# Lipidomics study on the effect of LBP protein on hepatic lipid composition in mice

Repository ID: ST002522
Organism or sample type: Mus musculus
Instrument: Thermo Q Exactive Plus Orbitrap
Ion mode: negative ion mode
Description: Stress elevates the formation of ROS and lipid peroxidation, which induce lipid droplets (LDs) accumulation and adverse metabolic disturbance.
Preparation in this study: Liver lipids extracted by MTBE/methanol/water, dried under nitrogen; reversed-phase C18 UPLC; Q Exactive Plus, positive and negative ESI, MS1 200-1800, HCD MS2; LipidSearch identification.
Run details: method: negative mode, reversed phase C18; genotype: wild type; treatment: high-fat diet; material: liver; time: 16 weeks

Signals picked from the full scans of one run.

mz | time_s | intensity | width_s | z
630.233 | 105 | 1.4e5 | 13 | -
292.985 | 105 | 1.0e5 | 43 | -
348.938 | 105 | 8.7e4 | 66 | -
612.289 | 105 | 8.1e4 | 11 | -
698.220 | 105 | 7.7e4 | 12 | -
219.085 | 105 | 7.1e4 | 24 | -
295.023 | 105 | 5.6e4 | 16 | -
710.255 | 105 | 5.4e4 | 9 | -
426.122 | 105 | 4.6e4 | 12 | -
496.265 | 106 | 1.7e5 | 20 | -
253.963 | 106 | 1.2e5 | 48 | -
615.346 | 106 | 9.0e4 | 15 | -
577.272 | 106 | 6.3e4 | 12 | -
551.257 | 106 | 6.0e4 | 11 | -
270.889 | 106 | 5.4e4 | 16 | -
665.288 | 106 | 5.1e4 | 10 | -
249.018 | 106 | 4.9e4 | 19 | -
326.268 | 106 | 4.6e4 | 7 | -
286.968 | 108 | 2.5e5 | 35 | -
404.102 | 108 | 1.5e5 | 28 | -
522.280 | 108 | 6.4e4 | 13 | -
525.361 | 108 | 6.0e4 | 8 | -
618.155 | 108 | 5.2e4 | 16 | -
551.169 | 108 | 4.5e4 | 16 | -
219.984 | 108 | 4.1e4 | 16 | -
526.312 | 109 | 1.5e5 | 11 | -
658.329 | 109 | 1.2e5 | 13 | -
504.270 | 109 | 9.7e4 | 9 | -
360.972 | 109 | 7.0e4 | 32 | -
243.955 | 109 | 4.1e4 | 11 | -
354.955 | 110 | 1.4e5 | 21 | -
462.265 | 110 | 1.2e5 | 10 | -
247.808 | 110 | 1.1e5 | 38 | -
552.328 | 110 | 8.9e4 | 13 | -
321.950 | 110 | 7.4e4 | 36 | -
264.933 | 110 | 5.9e4 | 9 | -
306.966 | 110 | 5.6e4 | 19 | -
392.909 | 110 | 4.5e4 | 12 | -
400.906 | 110 | 4.4e4 | 19 | -
249.148 | 112 | 6.0e4 | 19 | -
726.316 | 112 | 4.9e4 | 10 | -
389.938 | 112 | 4.1e4 | 12 | -
473.898 | 112 | 3.8e4 | 5 | -
281.035 | 113 | 5.2e4 | 16 | -
215.024 | 113 | 4.8e4 | 16 | -
207.064 | 113 | 4.6e4 | 16 | -
513.339 | 113 | 4.1e4 | 8 | -
526.290 | 115 | 2.3e5 | 19 | 1
585.301 | 115 | 9.3e4 | 9 | -
506.902 | 115 | 5.4e4 | 12 | -
416.925 | 115 | 5.3e4 | 26 | -
530.863 | 115 | 5.1e4 | 16 | -
318.905 | 115 | 5.0e4 | 11 | -
208.952 | 115 | 4.6e4 | 11 | -
478.849 | 115 | 4.3e4 | 15 | -
256.935 | 115 | 3.8e4 | 13 | -
502.291 | 116 | 1.9e5 | 12 | 1
422.942 | 116 | 1.2e5 | 21 | -
490.929 | 116 | 6.9e4 | 15 | -
523.086 | 116 | 6.3e4 | 45 | -
486.348 | 117 | 5.6e4 | 14 | -
208.983 | 117 | 4.8e4 | 14 | -
271.153 | 117 | 4.7e4 | 8 | -
223.132 | 117 | 3.9e4 | 12 | -
289.127 | 117 | 3.8e4 | 11 | -
498.286 | 119 | 1.8e5 | 8 | -
277.971 | 119 | 7.0e4 | 45 | -
370.972 | 119 | 5.4e4 | 18 | -
206.008 | 119 | 4.2e4 | 8 | -
310.855 | 119 | 4.1e4 | 9 | -
228.797 | 120 | 2.1e5 | 7 | -
390.868 | 120 | 1.1e5 | 10 | -
616.359 | 120 | 8.0e4 | 8 | -
554.285 | 120 | 7.4e4 | 10 | -
323.976 | 120 | 6.5e4 | 18 | -
269.024 | 120 | 5.3e4 | 19 | -
341.267 | 120 | 5.3e4 | 20 | -
213.013 | 120 | 4.3e4 | 12 | -
608.353 | 121 | 1.9e5 | 14 | 1
431.262 | 121 | 6.3e4 | 8 | -
299.000 | 121 | 5.0e4 | 19 | -
686.256 | 123 | 2.4e5 | 12 | 1
708.239 | 123 | 1.8e5 | 12 | -
822.231 | 123 | 1.3e5 | 12 | 1
306.074 | 123 | 1.1e5 | 32 | -
687.323 | 123 | 9.5e4 | 10 | -
229.996 | 123 | 6.0e4 | 67 | -
321.208 | 123 | 5.3e4 | 7 | -
215.066 | 123 | 5.3e4 | 15 | -
619.335 | 124 | 2.4e5 | 12 | -
1103.645 | 124 | 2.2e5 | 8 | 1
213.047 | 124 | 2.0e5 | 15 | -
652.340 | 124 | 1.8e5 | 12 | 1
666.272 | 124 | 1.7e5 | 10 | -
660.277 | 124 | 1.6e5 | 12 | -
1171.630 | 124 | 1.4e5 | 8 | 1
890.218 | 124 | 1.0e5 | 12 | -
457.278 | 124 | 1.0e5 | 15 | -
641.373 | 124 | 8.6e4 | 8 | -
782.297 | 124 | 7.6e4 | 14 | -
241.143 | 124 | 7.0e4 | 41 | -
882.442 | 124 | 6.8e4 | 8 | -
776.227 | 124 | 6.6e4 | 7 | -
225.075 | 124 | 5.0e4 | 15 | -
720.327 | 125 | 1.9e5 | 10 | -
640.251 | 125 | 1.5e5 | 5 | -
557.317 | 125 | 1.5e5 | 11 | -
685.250 | 125 | 1.4e5 | 11 | -
233.101 | 125 | 1.4e5 | 10 | -
654.307 | 125 | 1.4e5 | 10 | -
682.254 | 125 | 1.3e5 | 26 | -
594.338 | 125 | 1.3e5 | 15 | -
874.245 | 125 | 1.2e5 | 11 | -
727.260 | 125 | 1.0e5 | 16 | -
314.240 | 125 | 9.9e4 | 18 | -
540.096 | 125 | 8.1e4 | 8 | -
241.106 | 125 | 7.0e4 | 65 | -
217.106 | 125 | 6.8e4 | 24 | -
202.013 | 125 | 6.6e4 | 61 | -
323.184 | 125 | 6.5e4 | 10 | -
257.101 | 125 | 6.0e4 | 12 | -
880.264 | 125 | 6.0e4 | 7 | -
228.975 | 125 | 6.0e4 | 40 | -
638.364 | 127 | 2.3e5 | 15 | 1
760.262 | 127 | 2.1e5 | 11 | -
754.243 | 127 | 1.8e5 | 12 | -
301.540 | 127 | 1.6e5 | 13 | -
215.090 | 127 | 1.5e5 | 32 | -
812.275 | 127 | 1.5e5 | 12 | -
1061.672 | 127 | 1.4e5 | 11 | 1
624.348 | 127 | 1.4e5 | 15 | -
828.248 | 127 | 1.3e5 | 9 | -
610.368 | 127 | 1.2e5 | 16 | -
556.314 | 127 | 1.1e5 | 18 | -
722.294 | 127 | 8.4e4 | 11 | -
728.242 | 127 | 8.3e4 | 10 | -
342.110 | 127 | 7.7e4 | 24 | -
697.304 | 127 | 7.4e4 | 9 | -
753.236 | 127 | 7.3e4 | 10 | -
734.257 | 127 | 7.2e4 | 14 | -
297.168 | 127 | 6.4e4 | 24 | -
528.305 | 128 | 9.4e4 | 11 | -
622.234 | 128 | 8.6e4 | 15 | -
1129.657 | 128 | 7.6e4 | 9 | -
664.380 | 128 | 7.1e4 | 18 | -
728.431 | 128 | 5.6e4 | 10 | -
205.024 | 128 | 5.5e4 | 16 | -
269.137 | 128 | 5.2e4 | 18 | -
283.225 | 128 | 4.2e4 | 22 | -
947.605 | 129 | 1.9e5 | 5 | 1
564.289 | 129 | 1.3e5 | 8 | -
632.338 | 129 | 1.2e5 | 9 | -
764.287 | 129 | 1.2e5 | 19 | -
343.246 | 129 | 1.1e5 | 38 | -
510.233 | 129 | 1.1e5 | 9 | -
221.023 | 129 | 1.0e5 | 96 | -
536.295 | 129 | 9.0e4 | 11 | -
214.143 | 129 | 6.9e4 | 31 | -
750.242 | 129 | 6.7e4 | 19 | -
702.317 | 131 | 2.7e5 | 13 | 1
582.233 | 131 | 2.3e5 | 9 | -
506.322 | 131 | 1.8e5 | 18 | 1
592.358 | 131 | 1.2e5 | 17 | -
536.236 | 131 | 9.1e4 | 8 | -
254.974 | 131 | 8.8e4 | 16 | -
770.303 | 131 | 8.1e4 | 13 | -
219.085 | 131 | 6.6e4 | 24 | -
832.273 | 131 | 6.6e4 | 12 | -
207.974 | 131 | 5.4e4 | 19 | -
513.339 | 131 | 4.7e4 | 11 | -
588.250 | 132 | 2.7e5 | 12 | 1
696.300 | 132 | 1.5e5 | 22 | -
650.220 | 132 | 1.5e5 | 9 | -
650.304 | 132 | 8.8e4 | 19 | -
713.345 | 132 | 7.9e4 | 9 | -
572.224 | 132 | 7.7e4 | 13 | -
416.925 | 132 | 6.8e4 | 41 | -
656.237 | 133 | 1.4e5 | 8 | -
569.352 | 133 | 7.9e4 | 18 | -
239.127 | 133 | 7.7e4 | 18 | -
527.392 | 133 | 7.6e4 | 22 | -
552.200 | 133 | 7.5e4 | 7 | -
466.120 | 133 | 6.7e4 | 5 | -
215.065 | 133 | 5.5e4 | 22 | -
550.242 | 133 | 5.3e4 | 7 | -
719.265 | 135 | 1.0e5 | 11 | -
215.986 | 135 | 7.3e4 | 13 | -
275.148 | 135 | 5.6e4 | 18 | -
506.285 | 136 | 1.5e5 | 12 | -
697.352 | 136 | 1.3e5 | 15 | -
767.228 | 136 | 1.1e5 | 11 | -
683.277 | 136 | 1.0e5 | 11 | -
377.270 | 136 | 9.0e4 | 26 | -
835.215 | 136 | 8.1e4 | 10 | -
279.037 | 136 | 5.1e4 | 14 | -
949.202 | 136 | 5.0e4 | 10 | -
275.018 | 136 | 4.5e4 | 28 | -
614.265 | 138 | 2.3e5 | 15 | 1
803.278 | 138 | 1.8e5 | 13 | 1
699.240 | 138 | 1.5e5 | 9 | -
